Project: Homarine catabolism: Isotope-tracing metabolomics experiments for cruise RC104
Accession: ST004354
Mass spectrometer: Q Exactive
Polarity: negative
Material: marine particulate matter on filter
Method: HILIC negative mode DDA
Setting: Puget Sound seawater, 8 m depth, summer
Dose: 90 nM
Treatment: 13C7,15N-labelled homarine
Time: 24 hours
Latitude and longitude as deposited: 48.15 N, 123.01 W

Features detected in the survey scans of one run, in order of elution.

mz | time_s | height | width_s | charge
168.9721 | 1478 | 1.0e5 | 36 | -
866.7160 | 1478 | 9.8e4 | 10 | -
119.0351 | 1478 | 9.4e4 | 28 | -
164.0819 | 1478 | 8.1e4 | 21 | -
93.0194 | 1478 | 7.2e4 | 5 | -
897.7034 | 1478 | 1.1e5 | 3 | -
108.0442 | 1478 | 1.0e5 | 43 | -
109.9847 | 1478 | 9.6e4 | 5 | -
395.3715 | 1478 | 9.5e4 | 16 | -
486.8545 | 1479 | 1.0e5 | 33 | -
61.0165 | 1479 | 9.2e4 | 7 | -
61.9981 | 1479 | 7.3e4 | 25 | -
772.7462 | 1481 | 7.9e4 | 14 | -
124.9820 | 1481 | 7.4e4 | 11 | -
838.0543 | 1481 | 6.8e4 | 6 | -
139.9930 | 1483 | 8.6e4 | 17 | -
169.9674 | 1484 | 9.1e4 | 9 | -
271.9378 | 1484 | 8.5e4 | 18 | -
143.1066 | 1484 | 8.4e4 | 22 | -
455.8480 | 1485 | 1.0e5 | 16 | -
83.0319 | 1485 | 1.0e5 | 17 | -
162.4233 | 1485 | 9.6e4 | 18 | -
411.8838 | 1485 | 7.9e4 | 8 | -
200.0572 | 1486 | 9.7e4 | 11 | -
125.9797 | 1486 | 9.4e4 | 11 | -
181.0611 | 1486 | 7.7e4 | 7 | -
120.0275 | 1486 | 7.4e4 | 9 | -
77.0132 | 1488 | 1.0e5 | 12 | -
206.0565 | 1488 | 8.2e4 | 9 | -
144.0193 | 1488 | 7.6e4 | 6 | -
146.0542 | 1488 | 7.1e4 | 8 | -
163.4976 | 1488 | 7.1e4 | 10 | -
403.8789 | 1488 | 6.5e4 | 11 | -
450.8417 | 1489 | 1.1e5 | 9 | -
524.8684 | 1489 | 9.8e4 | 37 | -
315.9019 | 1490 | 9.6e4 | 6 | -
214.0731 | 1490 | 8.0e4 | 10 | -
246.0996 | 1491 | 7.2e4 | 6 | -
204.0884 | 1491 | 5.0e4 | 6 | -
305.9195 | 1492 | 1.0e5 | 23 | -
89.0344 | 1492 | 8.3e4 | 6 | -
